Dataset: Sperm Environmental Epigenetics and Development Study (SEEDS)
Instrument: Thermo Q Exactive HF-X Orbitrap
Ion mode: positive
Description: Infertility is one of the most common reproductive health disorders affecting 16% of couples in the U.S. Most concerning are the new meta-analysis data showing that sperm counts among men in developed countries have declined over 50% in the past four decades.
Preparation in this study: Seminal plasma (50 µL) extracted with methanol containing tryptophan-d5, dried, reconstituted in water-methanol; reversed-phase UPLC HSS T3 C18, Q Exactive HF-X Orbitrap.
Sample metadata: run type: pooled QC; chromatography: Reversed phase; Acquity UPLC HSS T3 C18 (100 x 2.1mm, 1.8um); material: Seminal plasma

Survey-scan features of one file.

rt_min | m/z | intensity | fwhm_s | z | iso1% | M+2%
0.82 | 230.9902 | 3.2e6 | 3 | - | - | -
0.82 | 139.0027 | 3.0e6 | 3 | - | - | -
0.82 | 423.0082 | 2.7e6 | 3 | - | - | -
0.82 | 102.0268 | 2.6e6 | 3 | - | - | -
0.82 | 93.6020 | 2.4e6 | 10 | - | - | -
0.82 | 183.0051 | 2.3e6 | 4 | - | - | -
0.82 | 349.1105 | 2.1e6 | 10 | - | - | -
0.82 | 219.9940 | 2.1e6 | 5 | - | - | -
0.82 | 294.0418 | 1.9e6 | 3 | - | - | -
0.82 | 158.0167 | 1.8e6 | 4 | - | - | -
0.82 | 111.0918 | 1.5e6 | 11 | - | - | -
0.82 | 89.0234 | 1.3e6 | 5 | - | - | -
0.82 | 130.0218 | 1.2e6 | 5 | - | - | -
0.82 | 411.0222 | 1.2e6 | 4 | - | - | -
0.82 | 234.9536 | 9.4e5 | 5 | - | - | -
0.84 | 212.1086 | 1.3e7 | 4 | - | - | -
0.84 | 151.5605 | 1.2e7 | 4 | 2 | 19 | -
0.84 | 268.1312 | 1.2e7 | 5 | - | - | -
0.84 | 103.0390 | 7.4e6 | 15 | - | - | -
0.84 | 265.0004 | 3.3e6 | 5 | - | - | -
0.84 | 299.0849 | 3.3e6 | 12 | - | - | -
0.84 | 198.0286 | 3.1e6 | 4 | - | - | -
0.84 | 200.0918 | 3.1e6 | 5 | - | - | -
0.84 | 214.0710 | 2.9e6 | 5 | - | - | -
0.84 | 249.0282 | 2.5e6 | 5 | - | - | -
0.84 | 334.1243 | 2.3e6 | 8 | - | - | -
0.84 | 185.0422 | 2.1e6 | 6 | - | - | -
0.84 | 216.0980 | 1.9e6 | 7 | - | - | -
0.84 | 136.0758 | 1.7e6 | 5 | - | - | -
0.84 | 333.9616 | 1.4e6 | 5 | - | - | -
0.84 | 247.0925 | 1.4e6 | 4 | - | - | -
0.84 | 178.9638 | 1.1e6 | 6 | - | - | -
0.84 | 97.0397 | 1.1e6 | 53 | - | - | -
0.85 | 319.4858 | 9.0e6 | 4 | 3 | 40 | -
0.85 | 272.6272 | 7.2e6 | 5 | 2 | 20 | -
0.85 | 362.5037 | 6.9e6 | 4 | 3 | 44 | -
0.85 | 146.0449 | 6.9e6 | 4 | - | - | -
0.85 | 216.6263 | 6.1e6 | 4 | - | - | -
0.85 | 249.0983 | 4.8e6 | 5 | - | - | -
0.85 | 385.8549 | 3.2e6 | 4 | - | - | -
0.85 | 591.7846 | 3.2e6 | 3 | 2 | 38 | -
0.85 | 405.1617 | 2.5e6 | 5 | - | - | -
0.85 | 221.1034 | 2.2e6 | 5 | - | - | -
0.85 | 272.1295 | 2.0e6 | 7 | - | - | -
0.85 | 219.1339 | 1.4e6 | 6 | - | - | -
0.87 | 141.0659 | 2.7e7 | 4 | - | - | -
0.87 | 141.0183 | 2.4e7 | 4 | - | - | -
0.87 | 120.0656 | 2.2e7 | 4 | - | - | -
0.87 | 394.8585 | 1.7e7 | 5 | 3 | 61 | -
0.87 | 675.2460 | 1.0e7 | 7 | 1 | 30 | -
0.87 | 292.1026 | 1.0e7 | 10 | 1 | 13 | -
0.87 | 157.0110 | 6.3e6 | 5 | - | - | -
0.87 | 123.0554 | 6.3e6 | 5 | - | - | -
0.87 | 351.1599 | 6.1e6 | 4 | - | - | -
0.87 | 194.0483 | 5.9e6 | 4 | - | - | -
0.87 | 338.1262 | 5.9e6 | 4 | 2 | 22 | -
0.87 | 113.0234 | 5.7e6 | 5 | - | - | -
0.87 | 697.2280 | 5.5e6 | 8 | 1 | 22 | -
0.87 | 628.2690 | 4.9e6 | 4 | - | - | -
0.87 | 357.0997 | 4.8e6 | 6 | - | - | -
0.87 | 365.0859 | 4.2e6 | 6 | 2 | 36 | -
0.87 | 292.9589 | 3.9e6 | 6 | - | - | -
0.87 | 700.8116 | 3.7e6 | 4 | 2 | 67 | -
0.87 | 159.0289 | 3.7e6 | 3 | - | - | -
0.87 | 111.0078 | 3.5e6 | 4 | - | - | -
0.87 | 276.9640 | 3.1e6 | 4 | - | - | -
0.87 | 169.1336 | 2.8e6 | 5 | - | - | -
0.87 | 350.1445 | 2.4e6 | 5 | - | - | -
0.87 | 131.0340 | 2.3e6 | 4 | - | - | -
0.87 | 291.0686 | 1.5e6 | 6 | - | - | -
0.87 | 260.9918 | 1.4e6 | 4 | - | - | -
0.87 | 338.0837 | 1.3e6 | 6 | - | - | -
0.87 | 423.2069 | 1.3e6 | 5 | - | - | -
0.87 | 454.1557 | 1.3e6 | 7 | - | - | -
0.87 | 124.0387 | 1.2e6 | 24 | - | - | -
0.89 | 72.0806 | 1.7e7 | 4 | - | - | -
0.89 | 422.4540 | 1.0e7 | 3 | - | - | -
0.89 | 135.0842 | 5.3e6 | 6 | - | - | -
0.89 | 331.6586 | 3.8e6 | 6 | - | - | -
0.89 | 174.0874 | 3.4e6 | 6 | - | - | -
0.89 | 192.1231 | 3.0e6 | 3 | - | - | -
0.89 | 390.1370 | 1.6e6 | 4 | - | - | -
0.91 | 553.2783 | 2.7e7 | 5 | 2 | 51 | -
0.91 | 505.1892 | 2.2e6 | 8 | - | - | -
0.93 | 140.0683 | 1.9e7 | 6 | 1 | 6 | -
0.93 | 300.6403 | 1.5e7 | 4 | - | - | -
0.93 | 219.0976 | 1.5e7 | 7 | 1 | 7 | -
0.93 | 373.6825 | 8.6e6 | 4 | - | - | -
0.93 | 138.0915 | 5.9e6 | 4 | - | - | -
0.93 | 172.1332 | 4.3e6 | 4 | - | - | -
0.93 | 324.1544 | 3.0e6 | 4 | - | - | -
0.93 | 246.1448 | 2.7e6 | 5 | - | - | -
0.93 | 73.0779 | 2.7e6 | 4 | - | - | -
0.93 | 814.2970 | 1.9e6 | 5 | - | - | -
0.93 | 200.1282 | 1.6e6 | 6 | - | - | -
0.93 | 202.0388 | 1.1e6 | 5 | - | - | -
0.95 | 252.0954 | 2.8e7 | 5 | - | - | -
0.95 | 283.1278 | 1.9e7 | 5 | - | - | -
0.95 | 324.6509 | 1.4e7 | 5 | 2 | 24 | -
0.95 | 95.0162 | 6.1e6 | 6 | - | - | -
0.95 | 233.1132 | 2.8e6 | 8 | - | - | -
0.97 | 118.0837 | 2.6e7 | 4 | 1 | 5 | 28
0.97 | 407.6516 | 1.4e7 | 6 | 2 | 30 | -
0.99 | 212.1030 | 2.1e7 | 6 | 1 | 9 | -
0.99 | 144.1020 | 1.5e7 | 6 | 1 | 8 | -
0.99 | 205.1206 | 1.2e7 | 5 | - | - | -
0.99 | 125.0711 | 1.1e7 | 6 | - | - | -
0.99 | 178.0863 | 3.8e6 | 6 | - | - | -
0.99 | 231.1108 | 3.6e6 | 5 | - | - | -
0.99 | 230.1068 | 2.8e6 | 5 | - | - | -
0.99 | 189.1235 | 2.6e6 | 7 | - | - | -
0.99 | 230.1203 | 2.3e6 | 5 | - | - | -
0.99 | 100.1122 | 1.7e6 | 5 | - | - | -
0.99 | 143.0817 | 1.5e6 | 5 | - | - | -
1.01 | 150.9690 | 1.1e7 | 5 | - | - | -
1.01 | 132.9584 | 1.0e7 | 5 | - | - | -
1.01 | 102.9703 | 9.7e6 | 5 | - | - | -
1.01 | 163.9767 | 9.6e6 | 5 | - | - | -
1.01 | 120.9810 | 6.6e6 | 5 | - | - | -
1.01 | 136.9533 | 6.2e6 | 6 | - | - | -
1.01 | 149.9611 | 4.9e6 | 6 | - | - | -
1.01 | 118.9427 | 4.7e6 | 6 | - | - | -
1.01 | 116.9861 | 4.4e6 | 6 | - | - | -
1.01 | 164.9846 | 4.3e6 | 5 | - | - | -
1.01 | 451.1679 | 3.6e6 | 4 | - | - | -
1.01 | 159.0133 | 3.4e6 | 6 | - | - | -
1.01 | 134.9966 | 3.1e6 | 6 | - | - | -
1.01 | 144.9976 | 1.7e6 | 7 | - | - | -
1.01 | 191.9721 | 1.7e6 | 9 | - | - | -
1.01 | 227.0661 | 1.5e6 | 5 | - | - | -
1.01 | 177.9563 | 1.4e6 | 8 | - | - | -
1.01 | 118.0501 | 1.3e6 | 8 | - | - | -
1.01 | 172.9926 | 1.3e6 | 5 | - | - | -
1.01 | 93.0448 | 1.0e6 | 9 | - | - | -
1.03 | 354.6632 | 9.5e6 | 3 | - | - | -
1.03 | 166.0863 | 6.7e6 | 4 | - | - | -
1.03 | 280.1391 | 4.4e6 | 6 | - | - | -
1.03 | 259.0425 | 3.2e6 | 6 | - | - | -
1.03 | 104.9635 | 3.1e6 | 9 | - | - | -
1.03 | 219.0500 | 3.0e6 | 9 | - | - | -
1.03 | 169.0108 | 2.9e6 | 5 | - | - | -
1.03 | 115.0503 | 2.6e6 | 5 | - | - | -
1.03 | 122.9740 | 1.3e6 | 8 | - | - | -
1.05 | 113.0346 | 2.4e7 | 5 | - | - | -
1.05 | 204.0869 | 1.9e7 | 6 | - | - | -
1.05 | 395.1675 | 1.7e7 | 5 | 1 | 15 | -
1.05 | 128.1071 | 1.6e7 | 3 | - | - | -
1.05 | 134.1177 | 1.3e7 | 7 | - | - | -
1.05 | 400.1327 | 1.2e7 | 6 | - | - | -
1.05 | 231.0976 | 9.9e6 | 7 | - | - | -
1.05 | 138.0551 | 9.5e6 | 6 | - | - | -
1.05 | 91.0390 | 9.4e6 | 34 | - | - | -
1.05 | 390.1371 | 7.0e6 | 3 | - | - | -
1.05 | 222.0973 | 5.9e6 | 6 | - | - | -
1.05 | 140.0707 | 5.0e6 | 6 | - | - | -
1.05 | 102.1152 | 4.4e6 | 22 | - | - | -
1.05 | 368.1556 | 4.0e6 | 3 | - | - | -
1.05 | 259.0924 | 3.8e6 | 6 | - | - | -
1.05 | 203.0528 | 3.4e6 | 9 | - | - | -
1.05 | 408.1440 | 3.0e6 | 6 | - | - | -
1.05 | 228.0867 | 2.9e6 | 5 | - | - | -
1.05 | 168.0655 | 2.6e6 | 6 | - | - | -
1.05 | 185.0922 | 2.5e6 | 8 | - | - | -
1.05 | 133.0497 | 1.8e6 | 6 | - | - | -
1.05 | 146.1653 | 1.0e6 | 21 | - | - | -
1.07 | 368.1671 | 2.4e7 | 5 | - | - | -
1.07 | 526.6041 | 2.2e7 | 4 | - | - | -
1.07 | 358.9757 | 1.9e7 | 4 | - | - | -
1.07 | 596.6196 | 1.6e7 | 4 | 3 | 96 | -
1.07 | 217.0820 | 1.5e7 | 5 | - | - | -
1.07 | 448.4682 | 1.4e7 | 4 | - | - | -
1.07 | 113.0210 | 1.4e7 | 6 | - | - | -
1.07 | 112.0507 | 1.2e7 | 5 | - | - | -
1.07 | 145.1337 | 1.0e7 | 4 | - | - | -
1.07 | 203.2232 | 7.7e6 | 5 | - | - | -
1.07 | 265.0231 | 5.4e6 | 7 | - | - | -
1.07 | 359.1762 | 4.8e6 | 4 | - | - | -
1.07 | 126.0551 | 4.3e6 | 29 | - | - | -
1.07 | 119.0180 | 3.7e6 | 5 | - | - | -
1.07 | 116.9636 | 2.4e6 | 5 | - | - | -
1.07 | 154.0612 | 2.4e6 | 6 | - | - | -
1.07 | 124.0759 | 2.4e6 | 5 | - | - | -
1.07 | 132.0258 | 2.3e6 | 5 | - | - | -
1.07 | 351.1583 | 2.2e6 | 5 | - | - | -
1.07 | 205.9874 | 2.1e6 | 5 | - | - | -
1.07 | 244.1292 | 1.9e6 | 11 | - | - | -
1.07 | 176.0555 | 1.9e6 | 5 | - | - | -
1.07 | 176.9846 | 1.3e6 | 7 | - | - | -
1.07 | 167.0300 | 1.3e6 | 7 | - | - | -
1.07 | 226.1185 | 1.0e6 | 11 | - | - | -
1.07 | 146.9964 | 9.9e5 | 6 | - | - | -
1.08 | 98.9842 | 2.0e7 | 9 | - | - | -
1.08 | 174.9916 | 1.9e7 | 6 | - | - | -
1.08 | 286.1510 | 1.1e7 | 5 | - | - | -
1.08 | 110.0714 | 6.4e6 | 3 | - | - | -
1.08 | 142.0864 | 5.4e6 | 5 | - | - | -
1.08 | 262.1397 | 3.1e6 | 4 | - | - | -
1.08 | 90.9478 | 3.0e6 | 11 | - | - | -
1.08 | 167.0565 | 2.7e6 | 6 | - | - | -
1.08 | 112.0394 | 1.8e6 | 5 | - | - | -
1.08 | 108.9584 | 1.1e6 | 9 | - | - | -
1.11 | 151.0618 | 2.3e7 | 4 | - | - | -
1.11 | 152.0542 | 1.9e7 | 4 | - | - | -
1.11 | 104.0529 | 1.8e7 | 4 | - | - | -
1.11 | 131.0340 | 1.4e7 | 4 | - | - | -
1.11 | 161.0102 | 6.8e6 | 8 | - | - | -
1.11 | 335.9773 | 6.2e6 | 3 | - | - | -
1.11 | 220.1179 | 2.9e6 | 5 | - | - | -
1.11 | 185.0671 | 2.9e6 | 8 | - | - | -
1.11 | 215.1390 | 2.2e6 | 4 | - | - | -
1.11 | 163.0602 | 1.6e6 | 27 | - | - | -
1.12 | 406.1455 | 1.6e7 | 7 | 1 | 15 | -
1.12 | 247.1400 | 1.6e7 | 6 | - | - | -
1.12 | 400.8461 | 1.4e7 | 5 | 3 | 50 | -
1.12 | 373.1828 | 7.4e6 | 4 | - | - | -
1.12 | 300.8862 | 6.3e6 | 3 | - | - | -
1.12 | 208.0605 | 4.7e6 | 6 | - | - | -
1.12 | 430.1931 | 2.5e6 | 4 | - | - | -
1.12 | 396.7796 | 1.4e6 | 3 | - | - | -
1.12 | 237.0793 | 1.0e6 | 23 | - | - | -
1.14 | 143.0340 | 2.6e7 | 9 | 1 | 7 | -
1.14 | 393.9828 | 1.8e7 | 10 | 1 | 13 | -
1.14 | 199.0826 | 1.8e7 | 7 | 1 | 7 | -
1.14 | 181.0720 | 1.4e7 | 7 | - | - | -
1.14 | 112.0111 | 1.3e7 | 8 | 1 | 12 | -
1.14 | 189.0394 | 1.2e7 | 8 | 1 | 9 | -
1.14 | 125.0234 | 1.1e7 | 9 | - | - | -
1.14 | 465.1828 | 1.0e7 | 6 | 1 | 20 | -
1.14 | 291.0110 | 9.4e6 | 9 | 1 | 7 | -
1.14 | 253.0665 | 8.6e6 | 8 | - | - | -
1.14 | 207.0499 | 7.9e6 | 3 | - | - | -
1.14 | 101.0234 | 6.8e6 | 9 | - | - | -
1.14 | 119.0340 | 6.6e6 | 9 | - | - | -
1.14 | 105.0183 | 6.3e6 | 8 | - | - | -
1.14 | 280.1389 | 5.6e6 | 7 | 1 | 13 | -
1.14 | 161.0445 | 5.2e6 | 10 | - | - | -
1.14 | 115.0027 | 4.9e6 | 8 | - | - | -
1.14 | 404.0346 | 4.4e6 | 3 | - | - | -
1.14 | 153.0183 | 3.3e6 | 3 | - | - | -
1.14 | 310.1131 | 3.0e6 | 8 | - | - | -
1.14 | 310.0175 | 2.5e6 | 8 | - | - | -
1.14 | 75.0441 | 2.4e6 | 10 | - | - | -
1.14 | 435.9774 | 2.1e6 | 9 | - | - | -
1.14 | 190.0710 | 2.0e6 | 12 | - | - | -
1.14 | 407.0306 | 1.9e6 | 9 | - | - | -
1.14 | 268.0661 | 1.7e6 | 9 | - | - | -
1.14 | 385.0610 | 1.7e6 | 8 | - | - | -
1.14 | 347.9773 | 1.3e6 | 8 | - | - | -
1.14 | 427.0174 | 1.3e6 | 8 | - | - | -
1.14 | 528.1227 | 1.3e6 | 7 | - | - | -
1.14 | 282.0819 | 1.3e6 | 8 | - | - | -
1.14 | 266.0870 | 1.2e6 | 12 | - | - | -
1.14 | 239.0648 | 1.2e6 | 5 | - | - | -
1.14 | 231.9934 | 1.1e6 | 8 | - | - | -
1.14 | 378.1974 | 1.0e6 | 9 | - | - | -
1.16 | 124.0394 | 1.3e7 | 4 | - | - | -
1.16 | 360.6635 | 8.2e6 | 4 | - | - | -
1.16 | 250.1284 | 5.0e6 | 6 | - | - | -
1.16 | 304.1138 | 2.6e6 | 6 | - | - | -
1.16 | 232.1180 | 2.2e6 | 7 | - | - | -
1.18 | 170.0327 | 2.1e7 | 4 | - | - | -
1.18 | 185.0306 | 1.3e7 | 4 | - | - | -
1.18 | 247.1288 | 1.1e7 | 5 | - | - | -
1.18 | 423.0081 | 8.6e6 | 10 | 1 | 8 | -
1.18 | 377.0574 | 5.4e6 | 5 | - | - | -
1.18 | 482.2238 | 3.8e6 | 4 | - | - | -
1.18 | 615.0356 | 3.5e6 | 10 | 1 | 28 | -
1.18 | 362.1701 | 3.2e6 | 5 | - | - | -
1.18 | 362.4207 | 9.8e5 | 5 | - | - | -
1.18 | 222.0607 | 9.4e5 | 7 | - | - | -
1.20 | 315.4658 | 1.5e7 | 5 | 3 | 28 | -
1.20 | 106.0500 | 3.9e6 | 27 | - | - | -
1.20 | 225.0429 | 2.1e6 | 64 | - | - | -
1.20 | 436.9856 | 1.6e6 | 9 | - | - | -
1.20 | 188.1045 | 1.6e6 | 15 | - | - | -
1.20 | 299.0792 | 1.0e6 | 60 | - | - | -
1.20 | 426.9828 | 9.4e5 | 9 | - | - | -
1.22 | 438.9808 | 2.5e7 | 11 | 1 | 13 | -
1.22 | 230.9901 | 1.4e7 | 10 | - | - | -
1.22 | 241.0819 | 7.5e6 | 7 | 1 | 14 | -
1.22 | 431.8813 | 2.7e6 | 5 | 3 | 88 | -
1.22 | 392.6782 | 2.3e6 | 5 | - | - | -
1.22 | 324.1628 | 1.1e6 | 5 | - | - | -
1.22 | 240.0977 | 1.1e6 | 5 | - | - | -
1.24 | 391.1826 | 1.3e7 | 4 | - | - | -
1.24 | 428.9779 | 5.9e6 | 10 | - | - | -
1.24 | 409.0193 | 5.8e6 | 11 | - | - | -
1.24 | 187.0715 | 3.8e6 | 6 | - | - | -
1.24 | 183.0766 | 3.1e6 | 4 | - | - | -
1.24 | 199.0426 | 1.7e6 | 8 | - | - | -
1.24 | 179.9998 | 1.5e6 | 6 | - | - | -
1.24 | 631.0077 | 1.2e6 | 8 | - | - | -
1.24 | 152.0708 | 1.1e6 | 10 | - | - | -
1.26 | 286.1554 | 2.2e7 | 4 | 3 | 34 | -
1.26 | 245.0768 | 1.0e7 | 3 | - | - | -
1.26 | 280.0903 | 8.1e6 | 6 | 1 | 11 | -
1.26 | 172.0969 | 3.8e6 | 6 | - | - | -
1.26 | 200.1030 | 3.6e6 | 5 | - | - | -
1.26 | 291.0822 | 2.7e6 | 3 | - | - | -
1.26 | 134.0449 | 2.0e6 | 8 | - | - | -
1.26 | 187.1028 | 1.5e6 | 11 | - | - | -
1.26 | 472.1176 | 1.1e6 | 6 | - | - | -
1.28 | 138.0430 | 1.9e7 | 4 | - | - | -
1.28 | 159.0278 | 1.8e7 | 4 | - | - | -
1.28 | 420.1877 | 1.7e7 | 4 | 1 | 21 | -
1.28 | 394.6447 | 9.9e6 | 6 | 2 | 35 | -
1.28 | 319.1401 | 6.3e6 | 5 | - | - | -
1.28 | 302.0982 | 4.6e6 | 9 | - | - | -
1.28 | 323.1461 | 3.0e6 | 5 | - | - | -
1.28 | 246.1336 | 1.9e6 | 6 | - | - | -
1.28 | 236.9982 | 1.6e6 | 8 | - | - | -
1.30 | 269.1131 | 2.3e7 | 3 | - | - | -
1.30 | 292.9589 | 7.4e6 | 6 | - | - | -
1.30 | 136.0760 | 6.1e6 | 5 | - | - | -
1.30 | 401.1779 | 4.9e6 | 6 | - | - | -
1.30 | 291.9511 | 4.9e6 | 5 | - | - | -
1.30 | 276.9866 | 4.7e6 | 6 | - | - | -
1.30 | 99.0441 | 1.8e6 | 21 | - | - | -
1.30 | 134.0050 | 1.3e6 | 5 | - | - | -
1.30 | 91.0543 | 1.2e6 | 6 | - | - | -
1.30 | 190.9638 | 1.2e6 | 7 | - | - | -
1.30 | 248.9917 | 1.2e6 | 7 | - | - | -
1.30 | 324.0802 | 9.9e5 | 6 | - | - | -
1.30 | 170.0813 | 9.7e5 | 7 | - | - | -
1.30 | 264.9640 | 9.3e5 | 5 | - | - | -
1.32 | 154.0864 | 2.3e6 | 4 | - | - | -
1.32 | 338.9057 | 2.0e6 | 6 | - | - | -
1.34 | 251.1244 | 8.6e6 | 5 | - | - | -
1.34 | 322.0769 | 1.5e6 | 5 | - | - | -
1.35 | 337.1651 | 5.1e6 | 5 | 3 | 40 | -
1.35 | 451.5389 | 3.2e6 | 5 | - | - | -
1.35 | 373.1354 | 2.2e6 | 5 | - | - | -
1.35 | 288.0897 | 1.7e6 | 6 | - | - | -
1.35 | 307.0997 | 1.7e6 | 6 | - | - | -
1.35 | 191.5898 | 1.1e6 | 8 | - | - | -
1.37 | 338.0880 | 2.7e7 | 5 | 2 | 25 | -
1.37 | 269.1607 | 2.5e7 | 4 | - | - | -
1.37 | 96.9953 | 2.3e7 | 5 | - | - | -
1.37 | 178.0576 | 1.9e7 | 5 | 1 | 14 | -
1.37 | 149.0267 | 1.5e7 | 5 | - | - | -
1.37 | 139.0504 | 1.2e7 | 5 | - | - | -
1.37 | 336.0968 | 1.2e7 | 5 | - | - | -
1.37 | 223.0472 | 1.1e7 | 5 | - | - | -
1.37 | 174.9727 | 1.1e7 | 5 | - | - | -
1.37 | 160.0469 | 9.7e6 | 5 | 1 | 9 | -
1.37 | 131.0161 | 8.9e6 | 6 | - | - | -
1.37 | 461.0595 | 8.0e6 | 5 | - | - | -
1.37 | 188.9882 | 7.8e6 | 5 | - | - | -
1.37 | 251.0347 | 7.4e6 | 5 | - | - | -
1.37 | 191.0735 | 7.3e6 | 5 | - | - | -
1.37 | 136.0106 | 6.9e6 | 5 | - | - | -
1.37 | 351.0742 | 6.7e6 | 6 | - | - | -
1.37 | 297.0313 | 5.8e6 | 6 | - | - | -
1.37 | 117.0004 | 5.5e6 | 5 | - | - | -
1.37 | 123.0110 | 5.3e6 | 5 | - | - | -
1.37 | 246.1449 | 5.2e6 | 6 | - | - | -
1.37 | 147.0474 | 4.8e6 | 5 | - | - | -
1.37 | 442.0411 | 4.1e6 | 5 | - | - | -
1.37 | 237.0245 | 4.0e6 | 5 | - | - | -
1.37 | 232.5545 | 3.9e6 | 5 | - | - | -
1.37 | 433.0462 | 3.7e6 | 5 | - | - | -
1.37 | 447.1326 | 3.5e6 | 5 | - | - | -
1.37 | 95.0160 | 3.4e6 | 6 | - | - | -
1.37 | 478.0623 | 3.2e6 | 5 | - | - | -
1.37 | 251.0258 | 3.1e6 | 6 | - | - | -
1.37 | 233.0509 | 2.9e6 | 5 | - | - | -
1.37 | 126.0167 | 2.9e6 | 6 | - | - | -
1.37 | 479.0707 | 2.8e6 | 5 | - | - | -
1.37 | 230.1056 | 2.8e6 | 5 | - | - | -
1.37 | 429.1221 | 2.7e6 | 6 | - | - | -
1.37 | 231.0332 | 2.7e6 | 5 | - | - | -
1.37 | 133.0317 | 2.6e6 | 8 | - | - | -
1.37 | 214.0418 | 2.6e6 | 5 | - | - | -
1.37 | 78.9847 | 2.4e6 | 5 | - | - | -
1.37 | 249.0764 | 2.2e6 | 6 | - | - | -
1.37 | 125.0266 | 2.2e6 | 6 | - | - | -
1.37 | 232.5521 | 2.2e6 | 5 | - | - | -
1.37 | 313.0035 | 2.1e6 | 6 | - | - | -
1.37 | 460.0516 | 2.1e6 | 5 | - | - | -
1.37 | 240.0385 | 2.0e6 | 5 | - | - | -
1.37 | 199.0091 | 2.0e6 | 5 | - | - | -
1.37 | 275.0346 | 1.8e6 | 6 | - | - | -
1.37 | 413.0874 | 1.8e6 | 5 | - | - | -
1.37 | 427.0765 | 1.4e6 | 5 | - | - | -
1.37 | 237.0901 | 1.4e6 | 5 | - | - | -
1.37 | 124.9903 | 1.4e6 | 5 | - | - | -
1.37 | 119.0161 | 1.4e6 | 6 | - | - | -
1.37 | 257.0241 | 1.3e6 | 6 | - | - | -
1.37 | 105.0008 | 1.3e6 | 6 | - | - | -
1.37 | 219.0871 | 1.2e6 | 6 | - | - | -
1.37 | 289.0217 | 1.2e6 | 5 | - | - | -
1.37 | 81.0003 | 1.1e6 | 5 | - | - | -
1.37 | 115.0211 | 1.1e6 | 5 | - | - | -
1.37 | 115.0059 | 1.0e6 | 5 | - | - | -
1.37 | 308.0012 | 9.9e5 | 5 | - | - | -
1.37 | 212.0949 | 9.9e5 | 5 | - | - | -
1.40 | 346.1245 | 1.0e7 | 5 | - | - | -
1.40 | 266.9981 | 1.0e7 | 6 | 1 | 6 | -
1.40 | 190.5380 | 5.8e6 | 7 | - | - | -
1.40 | 430.7274 | 4.2e6 | 4 | - | - | -
